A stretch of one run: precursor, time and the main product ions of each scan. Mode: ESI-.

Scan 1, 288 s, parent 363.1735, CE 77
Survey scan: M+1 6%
64.0692 (117), 69.0702 (94), 72.0093 (119), 75.0719 (108), 153.0656 (486), 170.0918 (999)

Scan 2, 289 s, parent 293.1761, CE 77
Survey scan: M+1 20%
71.0142 (64), 96.9600 (54), 145.1404 (36), 192.1156 (68), 193.1604 (40), 220.1471 (547), 221.1550 (999), 236.1056 (510)

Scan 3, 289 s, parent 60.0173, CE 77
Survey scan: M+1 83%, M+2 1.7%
60.0173 (999)

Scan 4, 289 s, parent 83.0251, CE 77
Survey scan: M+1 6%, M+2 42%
41.0146 (443), 83.0252 (999)

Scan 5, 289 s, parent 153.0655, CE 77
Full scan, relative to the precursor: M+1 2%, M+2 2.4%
85.0761 (377), 89.0999 (340), 90.0564 (324), 109.0754 (999), 153.0658 (911)

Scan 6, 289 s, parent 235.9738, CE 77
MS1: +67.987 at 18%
59.0139 (999), 74.7070 (84), 142.5916 (83), 162.6122 (84)

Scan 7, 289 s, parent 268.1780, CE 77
153.0651 (535), 170.0924 (999), 226.1564 (932)

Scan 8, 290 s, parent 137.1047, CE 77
90.0959 (12), 137.1048 (999)

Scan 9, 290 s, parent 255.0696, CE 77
61.9885 (999), 62.4774 (45), 77.3162 (43), 106.3981 (43), 119.5305 (43), 202.7269 (40)

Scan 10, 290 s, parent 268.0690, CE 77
60.0348 (220), 153.0661 (410), 170.0925 (999), 220.1956 (207), 226.1569 (740)

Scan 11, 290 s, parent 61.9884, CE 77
45.9935 (70), 61.9885 (999)

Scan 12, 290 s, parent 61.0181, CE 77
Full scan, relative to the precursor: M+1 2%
61.0182 (999)

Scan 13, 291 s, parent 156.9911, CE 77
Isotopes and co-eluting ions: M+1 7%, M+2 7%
59.0138 (999)

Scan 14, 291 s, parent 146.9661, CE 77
45.9935 (39), 61.9885 (999), 71.0505 (20)

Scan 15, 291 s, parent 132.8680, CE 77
66.0099 (110), 78.0103 (24), 132.8681 (999)

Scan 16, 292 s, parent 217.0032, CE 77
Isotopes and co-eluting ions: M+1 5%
54.9917 (39), 58.0756 (35), 59.0139 (999), 174.9927 (276), 217.0039 (130)

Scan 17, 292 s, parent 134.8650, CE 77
122.3206 (17), 134.8656 (999)

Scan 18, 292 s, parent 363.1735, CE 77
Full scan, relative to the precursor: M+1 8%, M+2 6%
51.0059 (55), 53.0099 (53), 72.0095 (164), 153.0653 (470), 169.8998 (56), 170.0919 (999), 236.7811 (53)

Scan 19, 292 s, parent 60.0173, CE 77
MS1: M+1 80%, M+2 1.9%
60.0173 (999)

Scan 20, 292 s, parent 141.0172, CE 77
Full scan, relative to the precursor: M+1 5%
59.0139 (999)

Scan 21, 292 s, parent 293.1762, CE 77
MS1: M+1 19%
71.0141 (63), 98.8668 (34), 192.1165 (102), 220.1474 (528), 221.1550 (999), 236.1054 (587)

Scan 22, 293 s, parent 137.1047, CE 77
46.0018 (7), 87.9769 (6), 90.0955 (10), 94.9804 (9), 137.1048 (999)

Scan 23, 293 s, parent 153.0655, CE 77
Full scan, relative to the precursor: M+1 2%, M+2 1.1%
40.5554 (261), 64.4129 (247), 77.8728 (229), 109.0758 (999), 153.0655 (928)

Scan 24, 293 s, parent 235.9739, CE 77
59.0139 (999), 60.9897 (103), 122.9991 (92), 161.8873 (92), 177.0927 (124), 192.1166 (186), 204.0213 (90), 213.2175 (111)

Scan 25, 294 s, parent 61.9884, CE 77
45.9935 (67), 61.9885 (999)

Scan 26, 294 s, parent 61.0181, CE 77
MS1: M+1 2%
61.0182 (999)

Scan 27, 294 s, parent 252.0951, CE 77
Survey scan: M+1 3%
72.0091 (119), 125.1356 (54), 153.0656 (484), 170.0919 (999)

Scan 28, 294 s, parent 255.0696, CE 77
61.9885 (999), 97.0583 (37), 196.1819 (38), 230.1077 (45)

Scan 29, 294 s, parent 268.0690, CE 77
98.9596 (188), 153.0661 (488), 165.8213 (170), 170.0919 (999), 226.1563 (739)

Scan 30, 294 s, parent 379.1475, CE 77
124.0769 (92), 126.0578 (105), 153.0661 (480), 168.9886 (98), 170.0921 (999)

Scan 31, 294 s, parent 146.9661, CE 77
45.9935 (38), 61.9885 (999)

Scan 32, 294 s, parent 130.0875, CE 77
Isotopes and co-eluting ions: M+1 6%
57.9221 (9), 130.0876 (999)

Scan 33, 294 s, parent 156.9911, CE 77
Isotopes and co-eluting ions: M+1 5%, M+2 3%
59.0140 (999), 68.2371 (122), 69.3495 (111), 105.7026 (98), 148.2860 (118)

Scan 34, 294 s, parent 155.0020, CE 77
46.0666 (790), 50.0278 (832), 52.7617 (981), 72.6239 (805), 85.8687 (999), 111.1603 (793)

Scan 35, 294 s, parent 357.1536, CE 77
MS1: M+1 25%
72.0093 (338), 82.9897 (157), 147.0458 (287), 153.0653 (597), 162.9132 (168), 164.0717 (888), 170.0912 (999), 323.3942 (175)

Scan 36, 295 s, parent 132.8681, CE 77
57.9013 (16), 66.0099 (61), 132.8681 (999)

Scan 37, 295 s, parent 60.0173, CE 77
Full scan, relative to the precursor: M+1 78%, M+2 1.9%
60.0173 (999)

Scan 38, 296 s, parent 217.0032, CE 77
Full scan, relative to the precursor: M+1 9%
59.0139 (999), 124.8487 (36), 174.9926 (289), 217.0034 (110)

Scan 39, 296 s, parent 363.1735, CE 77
72.0094 (103), 153.0653 (460), 170.0919 (999), 215.9456 (43)

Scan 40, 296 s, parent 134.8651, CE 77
41.4360 (18), 41.6345 (19), 44.8003 (17), 69.4423 (16), 134.8656 (999)

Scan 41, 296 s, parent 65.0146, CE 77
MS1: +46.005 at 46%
61.1637 (37), 65.0147 (999)

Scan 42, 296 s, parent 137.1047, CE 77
46.0016 (6), 88.0801 (6), 90.0959 (9), 137.1047 (999)

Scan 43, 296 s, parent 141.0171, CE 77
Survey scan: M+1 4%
59.0139 (999)

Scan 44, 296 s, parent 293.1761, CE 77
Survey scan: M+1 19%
71.0143 (48), 192.1163 (47), 193.1611 (34), 220.1471 (511), 221.1549 (999), 236.1057 (594)

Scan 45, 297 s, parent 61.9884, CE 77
45.9935 (77), 61.9885 (999)

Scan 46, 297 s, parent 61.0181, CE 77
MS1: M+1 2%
61.0182 (999)

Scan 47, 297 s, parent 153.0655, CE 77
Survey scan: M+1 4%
42.2575 (156), 55.0996 (163), 109.0756 (999), 153.0655 (945)

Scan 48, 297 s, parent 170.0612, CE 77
72.0092 (394), 97.0756 (68), 109.0756 (102), 153.0655 (999)

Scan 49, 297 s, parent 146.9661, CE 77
45.9935 (34), 61.9885 (999)

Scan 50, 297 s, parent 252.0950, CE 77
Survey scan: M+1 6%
58.9225 (51), 60.0664 (60), 64.9081 (60), 72.0093 (130), 97.0751 (69), 109.0756 (73), 125.0695 (63), 153.0656 (590), 170.0921 (999)

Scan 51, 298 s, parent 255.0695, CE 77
57.3535 (37), 61.9885 (999), 85.6786 (40)

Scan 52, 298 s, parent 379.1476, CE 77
72.0091 (131), 153.0653 (563), 156.9446 (80), 170.0919 (999), 371.2525 (97)

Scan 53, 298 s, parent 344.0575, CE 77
62.3308 (203), 66.4031 (189), 97.1467 (196), 109.6431 (193), 130.4895 (206), 153.0657 (489), 170.0916 (999), 248.9834 (190)

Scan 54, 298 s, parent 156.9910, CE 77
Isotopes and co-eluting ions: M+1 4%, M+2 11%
54.0596 (90), 59.0140 (999), 70.0734 (77), 143.1421 (78)

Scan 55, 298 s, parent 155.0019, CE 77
80.8930 (999), 91.9936 (990), 92.0419 (921)

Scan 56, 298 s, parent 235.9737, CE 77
59.0140 (999), 162.8158 (102), 177.0918 (90), 192.1153 (193)

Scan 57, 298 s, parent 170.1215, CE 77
72.0092 (382), 97.0758 (75), 109.0756 (120), 153.0655 (999)

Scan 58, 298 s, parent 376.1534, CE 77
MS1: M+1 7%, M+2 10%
63.4611 (875), 77.2388 (804), 80.8511 (855), 110.7694 (999), 252.9342 (837), 327.7036 (796)

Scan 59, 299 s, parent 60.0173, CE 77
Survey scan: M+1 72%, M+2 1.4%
60.0173 (999)

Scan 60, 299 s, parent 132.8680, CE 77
48.0163 (19), 80.0699 (21), 104.0227 (21), 132.8681 (999)

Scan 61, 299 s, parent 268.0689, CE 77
72.0092 (266), 153.0654 (660), 170.0924 (868), 189.8446 (262), 226.1566 (999)

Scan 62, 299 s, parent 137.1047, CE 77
46.0014 (8), 90.0957 (7), 137.1048 (999)

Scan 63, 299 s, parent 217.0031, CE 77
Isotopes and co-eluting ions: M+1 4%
59.0139 (999), 97.8714 (30), 174.9928 (310), 217.0045 (120)

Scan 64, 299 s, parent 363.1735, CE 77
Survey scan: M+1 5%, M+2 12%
71.0270 (32), 72.0093 (148), 84.8751 (34), 85.0557 (37), 109.0759 (38), 153.0657 (474), 170.0921 (999)

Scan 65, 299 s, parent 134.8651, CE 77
70.4011 (20), 75.2696 (21), 81.7377 (25), 131.2242 (26), 134.8656 (999)

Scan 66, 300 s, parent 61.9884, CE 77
45.9935 (60), 61.9885 (999)

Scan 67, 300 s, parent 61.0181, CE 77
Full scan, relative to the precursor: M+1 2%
61.0182 (999)

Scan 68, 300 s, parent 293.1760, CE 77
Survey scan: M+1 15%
50.0779 (33), 71.0142 (50), 111.9569 (30), 192.1168 (87), 193.1604 (37), 220.1474 (498), 221.1549 (999), 236.1056 (603), 236.1338 (52), 284.8362 (34)

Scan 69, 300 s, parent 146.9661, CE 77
45.9936 (35), 61.9885 (999)

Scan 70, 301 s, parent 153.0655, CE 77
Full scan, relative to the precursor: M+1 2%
44.4934 (130), 63.1285 (122), 72.5436 (128), 95.4036 (144), 109.0758 (655), 153.0655 (999)

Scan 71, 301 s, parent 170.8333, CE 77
72.0094 (150), 73.0061 (70), 73.0127 (256), 75.9086 (68), 130.8680 (75), 153.0659 (186), 154.0688 (999), 170.8339 (295)

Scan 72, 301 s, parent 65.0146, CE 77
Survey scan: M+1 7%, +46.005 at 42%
65.0147 (999)

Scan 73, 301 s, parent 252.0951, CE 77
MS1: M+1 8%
72.0093 (142), 82.0368 (48), 153.0654 (523), 170.0920 (999), 182.9947 (44)

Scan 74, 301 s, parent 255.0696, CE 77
56.0344 (39), 56.8605 (42), 61.9885 (999), 64.7229 (37), 69.8358 (40), 74.1358 (41)

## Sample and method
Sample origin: Escherichia coli
Acquired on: Thermo Orbitrap Exploris 240
Dose: 4x MIC
Time: 4 h
Strain: clinical isolate
Material: bacterial cell pellet
Project: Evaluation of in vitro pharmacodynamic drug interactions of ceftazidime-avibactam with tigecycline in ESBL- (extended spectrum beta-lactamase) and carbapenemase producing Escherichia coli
